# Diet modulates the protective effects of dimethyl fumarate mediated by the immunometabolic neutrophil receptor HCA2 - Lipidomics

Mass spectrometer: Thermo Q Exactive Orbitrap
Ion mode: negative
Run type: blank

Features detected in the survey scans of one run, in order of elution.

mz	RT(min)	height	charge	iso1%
1217.780	22.65	1.6e4	-	-
511.886	22.65	1.6e4	-	-
1238.133	22.65	1.5e4	-	-
939.713	22.65	1.5e4	-	-
647.131	22.65	1.4e4	-	-
1058.770	22.67	2.4e4	-	-
1557.396	22.67	2.4e4	-	-
1296.806	22.67	1.6e4	-	-
992.780	22.69	1.8e4	-	-
1055.058	22.69	1.6e4	-	-
717.847	22.69	1.3e4	-	-
829.845	22.71	1.8e4	-	-
1114.738	22.71	1.7e4	-	-
1632.458	22.71	1.7e4	-	-
718.833	22.74	2.7e4	-	-
963.025	22.74	2.0e4	-	-
733.835	22.74	1.6e4	-	-
1137.795	22.74	1.5e4	1	110
1262.736	22.76	1.8e4	-	-
1096.775	22.76	1.6e4	-	-
1194.749	22.76	1.6e4	-	-
837.887	22.76	1.3e4	-	-
797.853	22.78	2.0e4	-	-
907.910	22.78	1.7e4	-	-
969.839	22.78	1.7e4	-	-
896.840	22.78	1.5e4	-	-
1394.720	22.78	1.4e4	-	-
906.826	22.80	2.1e4	-	-
840.874	22.80	2.0e4	-	-
700.914	22.80	1.9e4	-	-
1218.787	22.80	1.9e4	-	-
720.831	22.82	2.0e4	-	-
702.107	22.82	2.0e4	-	-
908.861	22.82	1.8e4	-	-
980.971	22.82	1.8e4	-	-
729.865	22.84	2.0e4	-	-
1060.767	22.84	2.0e4	-	-
1164.761	22.84	1.7e4	-	-
1228.817	22.87	1.8e4	-	-
685.867	22.87	1.7e4	-	-
1184.074	22.87	1.7e4	-	-
808.845	22.87	1.7e4	-	-
944.819	22.87	1.7e4	-	-
646.942	22.87	1.6e4	-	-
665.846	22.87	1.4e4	-	-
1095.820	22.89	2.1e4	-	-
1585.427	22.89	2.0e4	-	-
1109.030	22.89	2.0e4	-	-
1071.775	22.89	1.7e4	-	-
1066.810	22.89	1.6e4	-	-
783.106	22.91	2.1e4	-	-
838.082	22.91	2.1e4	-	-
1106.801	22.91	1.8e4	-	-
1039.821	22.91	1.8e4	-	-
901.851	22.91	1.7e4	-	-
991.810	22.91	1.6e4	-	-
397.227	22.91	1.5e4	-	-
1110.790	22.94	1.9e4	-	-
1128.011	22.96	2.7e4	-	-
1070.947	22.96	2.5e4	-	-
734.459	22.96	2.3e4	-	-
715.461	22.96	2.0e4	-	-
1001.817	22.96	1.6e4	-	-
1410.213	22.98	2.7e4	-	-
1467.976	22.98	1.7e4	-	-
672.863	22.98	1.5e4	-	-
797.853	23.00	2.0e4	-	-
933.829	23.00	1.9e4	-	-
2065.942	23.00	1.7e4	-	-
1231.791	23.00	1.6e4	-	-
1613.454	23.00	1.5e4	-	-
667.373	23.03	2.2e4	-	-
994.771	23.03	2.1e4	-	-
867.856	23.03	1.9e4	-	-
935.942	23.03	1.8e4	-	-
1147.817	23.03	1.5e4	-	-
628.892	23.03	1.5e4	-	-
638.337	23.05	2.5e4	-	-
1605.428	23.05	2.1e4	-	-
409.312	23.05	1.8e4	-	-
1123.778	23.05	1.8e4	-	-
672.908	23.05	1.6e4	-	-
1109.029	23.07	1.7e4	-	-
1194.747	23.07	1.7e4	-	-
688.847	23.07	1.6e4	-	-
1548.370	23.09	2.6e4	-	-
1354.151	23.09	2.4e4	-	-
949.818	23.09	2.4e4	-	-
1139.766	23.09	2.3e4	-	-
1557.395	23.09	2.3e4	1	117
650.365	23.09	2.0e4	-	-
992.779	23.09	1.9e4	-	-
762.491	23.09	1.9e4	-	-
1238.134	23.09	1.8e4	1	106
374.907	23.11	2.6e4	-	-
1184.963	23.11	2.2e4	-	-
1192.758	23.11	1.9e4	-	-
856.805	23.11	1.8e4	-	-
1466.277	23.11	1.8e4	-	-
924.793	23.11	1.8e4	-	-
456.911	23.11	1.6e4	-	-
803.825	23.11	1.5e4	-	-
1138.785	23.14	2.7e4	-	-
711.840	23.14	2.1e4	-	-
494.912	23.14	2.0e4	-	-
649.370	23.14	2.0e4	-	-
420.842	23.14	1.9e4	-	-
946.683	23.14	1.9e4	-	-
998.823	23.14	1.9e4	-	-
724.430	23.14	1.8e4	-	-
1660.495	23.14	1.7e4	-	-
750.464	23.16	2.5e4	-	-
1438.245	23.16	2.5e4	-	-
1642.493	23.16	2.1e4	-	-
1022.799	23.16	2.1e4	-	-
1017.804	23.16	1.8e4	-	-
740.895	23.16	1.5e4	-	-
767.869	23.18	2.2e4	-	-
1577.397	23.18	2.0e4	-	-
606.900	23.18	1.8e4	-	-
829.844	23.18	1.3e4	-	-
1037.827	23.20	2.2e4	-	-
1096.775	23.20	2.1e4	-	-
969.840	23.20	2.0e4	-	-
1071.776	23.20	2.0e4	-	-
1632.461	23.20	1.9e4	-	-
908.862	23.20	1.8e4	-	-
1603.425	23.20	1.7e4	1	120
808.842	23.20	1.6e4	-	-
1260.748	23.20	1.6e4	-	-
1322.225	23.20	1.4e4	-	-
1363.181	23.23	2.6e4	-	-
976.850	23.23	2.4e4	-	-
892.619	23.23	2.3e4	-	-
1060.765	23.23	2.0e4	-	-
1098.868	23.23	1.9e4	-	-
1180.730	23.23	1.9e4	-	-
967.744	23.23	1.9e4	-	-
1194.744	23.23	1.8e4	-	-
869.086	23.23	1.7e4	-	-
1223.026	23.23	1.5e4	-	-
1687.521	23.23	1.4e4	-	-
669.369	23.23	1.3e4	-	-
1966.940	23.25	2.8e4	-	-
1166.996	23.25	2.3e4	-	-
1137.790	23.25	2.1e4	-	-
1475.307	23.25	2.1e4	-	-
704.898	23.25	1.7e4	-	-
1547.368	23.27	2.5e4	-	-
1391.212	23.27	2.5e4	-	-
1106.801	23.27	2.4e4	-	-
1206.772	23.27	2.2e4	-	-
1326.117	23.27	1.7e4	-	-
1522.337	23.27	1.7e4	-	-
1044.837	23.27	1.6e4	-	-
1615.461	23.29	1.5e4	-	-
923.822	23.31	1.5e4	-	-
901.853	23.34	2.6e4	-	-
789.527	23.34	1.8e4	-	-
309.174	23.34	1.6e4	-	-
1003.833	23.34	1.6e4	-	-
646.941	23.34	1.6e4	-	-
1671.520	23.34	1.4e4	-	-
1028.788	23.36	2.5e4	-	-
1182.725	23.36	2.3e4	-	-
1039.819	23.36	2.1e4	-	-
1194.997	23.36	1.8e4	-	-
1184.073	23.36	1.8e4	-	-
672.863	23.36	1.5e4	-	-
1055.790	23.38	2.7e4	-	-
896.838	23.38	2.5e4	-	-
1005.826	23.38	2.1e4	-	-
869.850	23.38	2.0e4	-	-
1420.245	23.38	1.9e4	-	-
1218.784	23.38	1.9e4	-	-
699.881	23.40	2.4e4	-	-
1031.013	23.40	2.0e4	-	-
1133.803	23.40	1.9e4	-	-
1323.229	23.40	1.7e4	-	-
628.891	23.40	1.6e4	-	-
867.811	23.43	2.8e4	-	-
1099.979	23.43	2.3e4	-	-
306.919	23.43	2.2e4	-	-
1211.105	23.43	2.2e4	-	-
1354.150	23.43	2.1e4	-	-
1404.748	23.43	2.1e4	-	-
971.834	23.43	2.0e4	-	-
564.938	23.43	1.9e4	-	-
1418.764	23.43	1.9e4	-	-
1071.945	23.43	1.8e4	-	-
876.831	23.43	1.7e4	-	-
650.365	23.43	1.5e4	-	-
1614.462	23.45	2.6e4	-	-
1228.817	23.45	2.4e4	-	-
729.865	23.45	2.3e4	-	-
933.828	23.45	2.1e4	-	-
1604.429	23.45	2.1e4	-	-
1098.867	23.45	2.1e4	-	-
944.818	23.45	1.5e4	-	-
827.050	23.47	2.6e4	-	-
